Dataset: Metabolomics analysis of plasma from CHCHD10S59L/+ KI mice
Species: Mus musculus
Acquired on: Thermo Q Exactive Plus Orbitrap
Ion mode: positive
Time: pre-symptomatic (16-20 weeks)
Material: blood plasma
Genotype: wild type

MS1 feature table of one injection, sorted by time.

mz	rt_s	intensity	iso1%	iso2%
744.557	432	9.6e5	-	-
112.896	433	1.3e6	-	-
770.513	435	6.8e5	-	-
86.061	435	5.6e5	-	-
854.533	435	5.4e5	48	-
732.557	435	1.8e6	45	-
838.535	435	7.2e5	46	-
798.569	436	1.3e6	47	-
736.579	436	1.1e6	20	-
86.061	436	6.2e5	-	-
772.527	437	3.4e6	42	15
814.563	437	1.3e6	45	-
796.555	437	5.1e5	-	-
776.578	438	4.9e5	35	10
720.593	438	4.8e5	44	15
86.061	438	5.6e5	-	-
61.041	438	4.8e5	-	-
90.092	439	5.5e5	-	-
392.797	439	5.7e5	46	-
828.542	439	1.0e6	52	-
86.061	439	5.6e5	-	-
774.567	439	2.9e6	43	-
294.156	439	9.2e5	-	-
138.055	439	5.6e5	-	-
276.145	440	7.4e5	15	-
72.082	440	6.7e5	-	-
324.229	440	5.6e5	-	-
86.061	440	5.8e5	-	-
826.503	441	2.6e6	47	16
138.055	441	6.7e5	-	-
810.505	441	2.1e6	-	-
188.069	442	2.7e6	6	9
811.508	442	9.6e5	-	-
172.095	443	2.0e6	7	-
151.116	443	1.7e6	10	-
114.092	443	5.1e5	8	-
379.283	444	5.7e5	-	-
378.782	445	1.2e6	-	-
74.097	445	1.1e6	-	-
86.061	446	6.0e5	-	-
812.519	446	8.8e5	37	19
104.108	446	5.5e5	-	-
86.061	447	5.9e5	-	-
112.076	447	4.8e5	-	-
134.118	447	6.4e5	-	-
61.041	447	5.2e5	-	-
164.129	448	5.8e5	12	-
86.909	449	1.8e6	-	-
830.557	450	6.9e5	53	-
321.218	451	6.4e5	23	-
273.218	452	1.2e6	15	-
804.541	452	5.3e5	46	-
104.108	452	6.4e5	-	-
86.097	452	4.7e5	-	-
178.025	453	2.4e6	-	-
162.050	454	2.5e6	6	-
314.000	454	5.8e5	-	-
86.097	454	7.6e5	-	-
329.974	455	6.8e5	9	-
828.516	455	3.2e6	50	18
812.546	455	1.3e6	47	-
73.085	455	3.3e6	2	-
96.081	455	4.7e5	-	-
193.998	455	2.0e6	-	-
74.097	455	6.5e5	-	-
496.318	457	4.6e5	-	-
567.239	457	7.1e5	34	-
86.097	458	2.1e6	6	-
170.118	458	7.1e5	11	-
219.015	461	1.1e6	-	-
234.989	462	1.3e6	-	-
203.041	463	6.7e5	-	-
462.334	464	5.1e5	35	-
500.290	464	6.0e5	31	9
828.544	465	1.2e6	43	-
104.108	465	1.5e6	-	-
112.076	466	5.2e5	-	-
134.118	466	1.7e6	-	-
374.281	467	9.3e5	26	-
718.468	467	4.7e5	45	-
240.103	470	7.8e5	15	-
112.076	471	5.2e5	-	-
282.121	472	1.7e6	-	-
251.176	473	4.9e5	17	-
102.092	474	4.9e5	-	-
88.076	474	1.6e6	-	-
678.473	474	2.6e6	38	9
716.429	474	6.9e5	35	13
676.457	476	8.6e5	38	-
680.452	476	6.7e5	-	-
690.473	476	5.0e5	-	-
700.457	476	4.7e5	43	-
74.097	478	1.3e6	6	-
194.139	478	8.4e5	8	-
58.066	478	5.1e5	-	-
122.097	479	8.9e5	-	-
106.087	479	1.6e6	-	-
104.079	480	1.3e6	-	-
88.076	480	1.4e6	-	-
104.134	481	2.2e6	-	-
86.061	481	1.0e6	-	-
104.137	482	2.2e6	-	-
104.136	482	2.9e6	-	-
59.074	482	9.6e5	-	-
104.128	482	6.1e5	-	-
88.076	483	1.3e6	-	-
104.191	483	9.3e5	-	-
105.122	483	4.9e5	-	-
245.181	484	6.2e5	-	-
134.081	484	2.2e6	-	-
243.184	484	2.1e6	-	-
59.074	484	9.6e5	-	-
207.207	484	2.4e6	-	-
88.076	484	1.3e6	-	-
88.076	485	1.3e6	-	-
61.041	485	6.3e5	-	-
176.092	486	1.7e6	-	-
179.111	486	1.1e6	-	-
106.114	487	2.7e6	-	-
694.467	487	5.5e5	-	-
59.074	488	7.3e5	-	-
662.441	488	9.0e5	42	-
664.457	488	8.9e5	30	-
650.441	489	3.5e6	43	10
104.136	489	1.4e6	-	-
104.136	489	1.2e6	-	-
106.087	489	1.7e6	-	-
143.118	489	4.7e5	-	-
280.140	490	1.1e6	-	-
688.398	490	6.3e5	-	-
74.097	490	9.9e5	-	-
104.119	491	1.8e6	-	-
262.129	492	1.2e6	-	-
104.071	492	9.0e5	-	-
104.080	493	5.7e5	-	-
83.061	493	1.6e6	-	-
104.071	493	1.5e6	5	-
72.082	493	1.2e6	-	-
688.457	494	8.1e5	46	14
86.061	494	6.6e5	-	-
186.088	494	2.2e6	8	-
636.389	496	1.1e6	33	9
318.192	496	6.9e5	18	-
660.426	496	5.5e5	39	-
690.437	496	4.7e5	47	-
146.118	498	5.5e5	9	-
666.436	499	2.6e6	33	-
811.672	500	3.1e6	53	-
646.410	500	9.6e5	36	-
799.672	500	7.0e5	-	-
674.382	501	5.3e5	42	-
184.074	501	5.7e5	6	-
74.097	501	3.2e6	5	-
636.426	501	2.2e6	-	-
704.452	501	5.7e5	43	-
114.092	502	5.6e5	-	-
187.108	502	6.2e5	11	-
637.429	502	8.5e5	-	-
86.061	502	5.4e5	-	-
114.092	502	5.0e5	11	-
202.119	503	7.4e5	-	-
674.442	503	5.0e5	40	-
785.657	504	9.5e5	47	-
118.087	506	3.1e6	-	-
58.066	506	7.1e5	-	-
114.092	506	6.5e5	-	-
120.102	506	4.6e5	-	-
128.071	507	1.7e6	-	-
106.087	507	1.6e6	-	-
101.060	507	1.0e6	-	-
116.071	507	2.7e6	-	-
652.421	507	7.4e5	37	-
698.382	507	6.3e5	55	-
59.073	507	8.6e5	-	-
718.431	507	4.8e5	41	-
566.383	508	6.6e5	39	-
160.081	508	1.2e6	11	-
122.097	508	1.6e6	-	-
179.111	508	1.2e6	-	-
58.066	509	2.5e6	-	-
180.004	509	1.6e6	-	-
164.030	509	1.5e6	-	-
660.426	509	1.4e6	42	-
195.978	509	9.8e5	-	-
182.116	509	5.9e5	-	-
682.408	509	5.1e5	36	-
161.131	509	2.8e6	-	-
316.176	509	1.5e6	-	-
662.404	509	7.5e5	-	-
622.373	509	6.6e5	38	-
151.116	509	5.2e5	-	-
84.045	509	4.8e5	-	-
238.111	509	1.2e6	-	-
648.425	509	1.3e6	39	-
112.076	509	6.6e5	-	-
686.381	510	6.8e5	-	-
59.074	510	1.0e6	-	-
60.082	510	8.5e5	-	-
101.060	510	2.2e6	-	-
58.066	510	2.1e6	5	-
122.097	511	1.6e6	-	-
632.394	511	1.7e6	36	-
670.349	511	8.4e5	41	-
661.374	511	7.3e5	-	-
645.401	511	8.4e5	-	-
60.082	511	8.1e5	-	-
86.061	511	7.1e5	-	-
757.624	511	5.2e5	50	-
160.079	511	1.6e6	-	-
106.087	511	1.6e6	-	-
623.418	511	1.1e6	-	-
121.069	511	1.1e6	-	-
704.415	512	5.1e5	-	-
207.106	512	5.6e5	-	-
61.041	512	5.9e5	-	-
160.189	512	5.4e5	-	-
624.421	512	5.2e5	23	-
698.403	513	4.7e5	-	-
714.377	514	1.0e6	46	17
648.389	514	6.8e5	37	-
676.421	514	2.3e6	37	-
88.076	514	1.8e6	-	-
122.097	514	1.4e6	-	-
72.082	515	1.0e6	-	-
74.097	516	1.2e6	-	-
646.410	516	1.7e6	37	-
622.410	516	8.6e5	-	-
684.366	516	5.7e5	38	-
72.082	517	1.1e6	-	-
589.434	517	9.2e5	-	-
245.150	517	6.7e5	13	-
634.410	517	1.1e6	40	-
611.417	517	8.9e5	36	8
305.162	517	8.2e5	-	-
627.391	517	7.4e5	37	13
731.609	518	1.3e6	46	11
202.119	519	2.6e6	-	-
729.593	519	8.8e5	51	-
525.192	521	1.4e6	26	-
84.082	521	9.6e5	-	-
620.395	522	1.5e6	33	-
678.437	522	9.2e5	41	14
650.442	522	7.5e5	38	10
173.129	523	6.2e5	9	-
259.166	523	6.3e5	16	-
552.368	524	9.3e5	33	9
127.051	525	7.3e5	6	-
725.560	526	2.5e6	41	10
184.074	526	1.2e6	5	-
638.405	527	2.9e6	35	-
86.061	527	5.7e5	-	-
739.518	528	9.5e5	47	-
304.176	529	9.2e5	-	-
494.326	529	7.3e5	31	-
723.544	529	6.4e5	45	-
170.118	530	5.5e5	-	-
211.070	530	5.4e5	-	-
319.151	530	4.9e5	-	-
689.562	530	2.7e6	46	10
660.366	530	1.8e6	38	10
644.392	530	1.3e6	32	-
644.335	530	8.6e5	37	-
727.518	530	5.5e5	50	17
711.544	530	5.0e5	42	8
124.040	531	7.9e5	-	-
118.062	531	3.1e6	3	-
71.069	531	5.9e5	-	-
134.019	532	9.6e5	-	-
628.361	532	6.6e5	-	-
636.390	533	1.7e6	36	9
675.547	533	7.1e5	43	-
638.277	534	4.8e5	-	-
162.076	534	2.9e6	9	-
160.035	534	1.3e6	-	-
114.067	534	7.9e5	-	-
176.009	534	5.3e5	-	-
86.061	534	6.6e5	-	-
68.050	534	5.7e5	-	-
650.405	535	2.3e6	37	10
144.066	535	1.7e6	-	-
620.394	535	1.3e6	33	-
330.203	535	1.1e6	18	-
117.068	535	1.6e6	8	-
299.172	535	9.4e5	20	-
88.076	535	1.4e6	-	-
68.050	535	4.8e5	-	-
524.336	536	7.8e5	-	-
186.088	536	5.5e5	-	-
61.041	536	6.5e5	-	-
118.075	537	2.0e6	-	-
60.045	537	9.5e5	-	-
302.208	537	5.9e5	15	-
116.105	537	1.0e6	-	-
174.896	537	6.0e5	-	-
294.856	538	5.5e5	-	-
158.922	539	6.6e5	-	-
142.949	539	8.0e5	-	-
186.113	539	1.6e6	-	-
692.416	539	7.6e5	40	-
471.145	539	4.9e5	23	-
60.045	540	2.1e6	-	-
203.140	540	1.9e6	10	-
88.040	540	1.6e6	5	-
176.067	541	5.3e5	-	-
638.442	541	1.1e6	27	7
664.421	542	5.1e5	46	-
625.393	542	8.3e5	-	-
83.061	542	1.2e6	-	-
88.040	543	1.5e6	-	-
624.390	543	2.7e6	-	-
344.219	543	2.5e6	17	3
164.092	543	1.1e6	9	-
264.109	543	1.0e6	-	-
173.093	543	1.0e6	8	-
155.082	543	5.9e5	-	-
276.182	544	6.1e5	17	-
337.141	544	5.2e5	-	-
280.140	544	4.8e5	-	-
112.076	544	6.7e5	-	-
216.073	545	2.4e6	7	-
157.098	545	1.6e6	6	-
606.379	545	6.7e5	-	-
262.129	545	5.5e5	-	-
156.041	545	4.9e5	-	-
293.099	546	6.2e5	-	-
575.419	546	1.4e6	35	9
282.119	546	1.2e6	12	-
608.467	547	1.1e6	38	-
622.374	547	6.1e5	39	-
166.087	547	1.6e6	-	-
114.056	547	5.6e5	-	-
86.061	548	2.9e6	5	-
154.050	548	7.0e5	11	-
68.050	548	5.7e5	-	-
144.983	548	2.5e6	-	-
146.981	548	1.0e6	-	-
170.118	548	6.9e5	-	-
189.088	548	6.8e5	-	-
182.986	548	5.1e5	-	-
317.219	549	5.4e5	-	-
88.040	550	6.9e5	-	-
216.099	550	5.6e5	-	-
144.983	550	2.2e6	-	-
146.981	550	1.0e6	-	-
171.077	551	4.9e5	-	-
178.072	551	4.9e5	-	-
276.120	552	2.5e6	12	3
148.134	553	1.1e6	10	-
142.948	553	8.4e5	-	-
278.882	553	6.8e5	-	-
262.908	553	6.0e5	-	-
164.930	553	5.7e5	-	-
398.841	553	5.0e5	-	-
606.451	553	5.4e5	-	-
636.390	553	4.8e5	36	-
84.082	554	5.2e5	-	-
511.176	554	7.9e5	28	-
247.141	554	1.2e6	9	-
83.061	555	1.1e6	-	-
538.388	555	5.3e5	37	-
144.983	555	1.3e6	-	-
146.981	555	6.3e5	-	-
88.076	556	1.8e6	-	-
132.139	556	6.3e5	-	-
98.097	556	5.8e5	8	-
580.436	556	1.0e6	38	7
130.050	556	9.8e5	-	-
83.061	557	9.3e5	7	-
434.303	559	4.7e5	-	-
175.072	559	2.1e6	-	-
344.230	560	2.6e6	18	11
102.056	560	2.6e6	-	-
144.983	560	1.6e6	-	-
166.087	560	9.4e5	-	-
182.986	560	8.4e5	-	-
141.959	560	7.9e5	-	-
146.981	560	7.5e5	-	-
291.908	560	6.1e5	-	-
547.360	561	5.7e5	-	-
562.329	561	5.2e5	35	-
184.074	562	2.3e6	-	-
311.125	562	2.2e6	-	-
546.357	562	1.8e6	-	-
98.985	562	1.5e6	-	-
578.420	562	7.6e5	32	-
608.394	562	7.5e5	-	-
86.061	562	7.2e5	-	-
290.127	563	1.4e6	44	-
173.021	563	6.4e5	-	-
176.092	563	2.4e6	-	-
330.203	563	5.1e5	17	-
618.379	564	6.7e5	35	-
398.140	564	5.6e5	23	-
76.040	564	2.5e6	-	-
74.097	564	9.4e5	-	-
176.129	564	8.1e5	11	-
203.103	564	2.1e6	-	-
189.087	564	9.9e5	-	-
171.077	564	9.0e5	-	-
111.056	564	6.6e5	-	-
